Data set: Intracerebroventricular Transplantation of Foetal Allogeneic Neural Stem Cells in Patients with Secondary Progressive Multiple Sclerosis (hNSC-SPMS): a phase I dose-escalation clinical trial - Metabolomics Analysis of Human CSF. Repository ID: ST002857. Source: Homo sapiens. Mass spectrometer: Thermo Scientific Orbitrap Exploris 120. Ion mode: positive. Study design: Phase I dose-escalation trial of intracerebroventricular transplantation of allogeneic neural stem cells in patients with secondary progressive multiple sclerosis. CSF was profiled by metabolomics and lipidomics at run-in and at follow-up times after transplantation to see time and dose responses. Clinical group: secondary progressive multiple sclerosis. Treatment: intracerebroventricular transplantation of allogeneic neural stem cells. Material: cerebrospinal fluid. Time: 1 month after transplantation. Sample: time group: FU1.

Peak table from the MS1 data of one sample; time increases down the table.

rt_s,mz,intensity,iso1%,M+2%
119,521.3117,2.4e5,56,-
119,341.1571,2.1e5,-,-
119,507.8428,1.9e5,-,-
119,179.0637,1.7e5,-,-
119,301.1647,1.6e5,-,-
119,488.3075,1.4e5,-,-
119,510.3207,1.2e5,-,-
119,521.3427,1.2e5,-,-
119,520.1391,1.2e5,-,-
119,131.0887,1.1e5,-,-
119,217.0811,9.3e4,-,-
119,307.1515,8.2e4,-,-
119,249.1096,6.4e4,-,-
119,303.0584,5.7e4,-,-
119,496.8207,4.4e5,53,-
119,474.8076,4.4e5,50,-
119,628.1952,4.3e5,-,-
119,477.2855,3.1e5,34,-
119,499.2985,2.6e5,62,-
119,494.3430,2.3e5,61,-
119,466.2943,1.7e5,46,-
119,485.8297,1.3e5,-,-
119,139.0754,1.2e5,-,-
119,477.3161,1.2e5,-,-
119,455.3035,8.2e4,-,-
119,129.1275,7.9e4,-,-
119,145.9792,7.6e4,-,-
119,452.7945,4.2e5,64,-
119,154.1226,3.9e5,-,-
119,230.2479,3.5e5,-,-
119,472.3300,3.0e5,-,-
119,350.2227,2.9e5,-,-
119,450.3167,2.6e5,-,-
119,376.2020,2.0e5,-,-
119,463.8166,1.5e5,-,-
119,444.2812,1.2e5,-,-
119,433.2900,1.2e5,-,-
119,702.2141,1.2e5,-,-
119,213.1849,5.2e4,-,-
119,335.1466,4.8e4,-,-
119,157.0132,4.7e4,-,-
119,90.0551,4.6e4,-,-
119,363.1778,4.5e4,-,-
120,430.7813,3.3e5,50,-
120,455.2721,2.6e5,45,-
120,433.2591,2.4e5,45,-
120,428.3037,1.5e5,-,-
120,635.9074,1.4e5,-,-
120,419.7902,1.3e5,57,-
120,411.2772,1.2e5,-,-
120,422.2676,1.0e5,-,-
120,443.3090,5.9e4,-,-
120,161.0961,5.0e5,-,-
120,408.7682,2.3e5,44,-
120,411.2458,2.2e5,-,-
120,613.8943,1.5e5,58,-
120,222.1464,1.1e5,-,-
120,400.2549,1.0e5,-,-
120,297.1670,1.0e5,-,-
120,99.0807,8.7e4,-,-
120,309.2042,7.4e4,-,-
120,179.1066,6.8e4,-,-
120,171.1013,6.6e4,-,-
120,207.0175,6.4e4,-,-
120,638.3853,5.7e4,-,-
120,325.1623,5.7e4,-,-
120,351.1780,4.4e4,-,-
120,591.8812,1.7e5,-,-
120,369.2636,1.5e5,-,-
120,572.3457,1.4e5,97,-
120,594.3590,1.2e5,-,-
120,389.2327,1.2e5,-,-
120,272.2585,1.1e5,-,-
120,589.4034,9.7e4,-,-
120,295.1514,9.2e4,-,-
120,389.2512,8.9e4,-,-
120,323.1465,7.1e4,-,-
120,755.4766,7.1e4,-,-
120,459.7843,6.7e4,-,-
120,401.7604,6.4e4,-,-
120,152.0165,5.8e4,-,-
120,462.2619,5.5e4,-,-
120,266.1726,6.3e5,-,-
120,151.1230,3.7e5,-,-
120,569.8680,2.8e5,52,-
120,547.8549,2.7e5,58,-
120,130.5334,2.1e5,-,-
120,90.0084,1.4e5,-,-
120,545.3770,1.4e5,57,-
120,567.3904,1.4e5,-,-
120,536.8642,8.4e4,-,-
120,250.6189,8.1e4,-,-
120,288.2533,8.1e4,-,-
120,251.1252,7.4e4,-,-
120,544.3462,7.3e4,-,-
120,750.5213,6.0e4,-,-
120,711.4501,6.0e4,-,-
120,523.1150,6.0e4,-,-
120,443.2406,4.9e4,-,-
120,279.2318,4.5e4,-,-
121,361.0796,4.8e5,-,-
121,525.8417,2.5e5,71,-
121,422.3114,2.2e5,-,-
121,528.3195,1.7e5,51,-
121,550.3327,1.3e5,-,-
121,230.1056,1.1e5,-,-
121,539.3416,1.0e5,-,-
121,383.2041,8.9e4,-,-
121,517.3282,8.9e4,-,-
121,229.1424,5.5e4,-,-
121,108.0231,4.8e4,-,-
121,305.1359,4.5e4,-,-
121,503.8286,3.1e5,39,-
121,171.1492,2.1e5,-,-
121,630.1920,1.6e5,-,-
121,495.3156,1.1e5,-,-
121,221.1147,6.4e4,-,-
121,197.1536,4.9e4,-,-
121,109.5242,4.7e4,-,-
121,288.2897,3.9e5,14,-
121,484.2931,1.8e5,52,-
121,506.3064,1.6e5,65,-
121,479.3377,1.5e5,57,-
121,501.3509,1.1e5,51,-
121,258.2792,9.3e4,-,-
121,492.8373,7.9e4,-,-
121,473.3020,7.8e4,-,-
121,365.1935,7.7e4,-,-
121,645.3925,7.7e4,-,-
121,491.0504,6.0e4,-,-
121,319.1515,4.4e4,-,-
121,777.2334,6.2e5,-,-
121,304.2847,5.3e5,16,-
121,145.0760,3.5e5,-,-
121,481.8154,2.7e5,46,-
121,521.1184,1.9e5,41,-
121,457.3247,1.3e5,-,-
121,642.9151,1.1e5,-,-
121,137.1074,7.1e4,-,-
121,245.2112,6.7e4,-,-
121,474.8077,6.4e4,-,-
121,743.1939,5.9e4,-,-
121,440.2980,5.5e4,-,-
122,161.0812,3.3e5,-,-
122,459.8023,1.9e5,51,-
122,437.7892,1.7e5,28,-
122,462.2800,1.3e5,-,-
122,620.9018,1.2e5,91,-
122,623.3799,1.1e5,-,-
122,496.8208,5.6e4,-,-
122,435.3116,4.8e4,-,-
122,112.5197,4.5e4,-,-
122,186.1308,3.3e5,-,-
122,99.0139,2.1e5,-,-
122,543.1004,1.9e5,37,28
122,199.1305,1.4e5,-,-
122,263.1253,1.4e5,-,-
122,230.2478,1.4e5,-,-
122,598.8891,1.3e5,56,-
122,440.2667,1.2e5,-,-
122,601.3667,8.0e4,92,-
122,596.4112,7.3e4,-,-
122,355.1321,5.0e4,-,-
122,538.1449,3.5e5,42,26
122,119.0138,1.6e5,-,-
122,576.8758,1.3e5,62,-
122,579.3538,8.7e4,-,-
122,415.7759,7.0e4,-,-
122,453.1885,6.9e4,-,-
122,574.3981,5.9e4,-,-
122,258.1700,5.2e4,-,-
122,488.8061,4.4e4,-,-
123,279.0393,5.8e5,-,-
123,227.2006,2.6e5,-,-
123,267.1927,1.5e5,-,-
123,557.3405,1.3e5,54,-
123,321.1673,7.6e4,-,-
123,397.8344,7.5e4,-,-
123,552.3850,4.5e4,-,-
123,415.0524,4.8e5,25,17
123,413.2664,2.4e5,30,-
123,357.0493,2.3e5,-,-
123,130.5217,1.6e5,-,-
123,554.8627,1.5e5,64,-
123,338.2667,1.1e5,-,-
123,467.2254,1.0e5,-,-
123,237.1458,9.0e4,-,-
123,433.2977,7.8e4,-,-
123,418.2538,7.6e4,-,-
123,530.3722,5.5e4,-,-
123,358.0482,5.5e4,-,-
123,383.2418,4.7e4,-,-
123,359.0461,4.7e4,-,-
123,275.2581,4.6e4,-,-
123,444.7790,4.5e4,-,-
123,213.1097,5.7e5,10,-
123,311.1828,1.7e5,-,-
123,532.8496,1.5e5,59,-
123,90.0085,1.2e5,-,-
123,535.3277,1.2e5,-,-
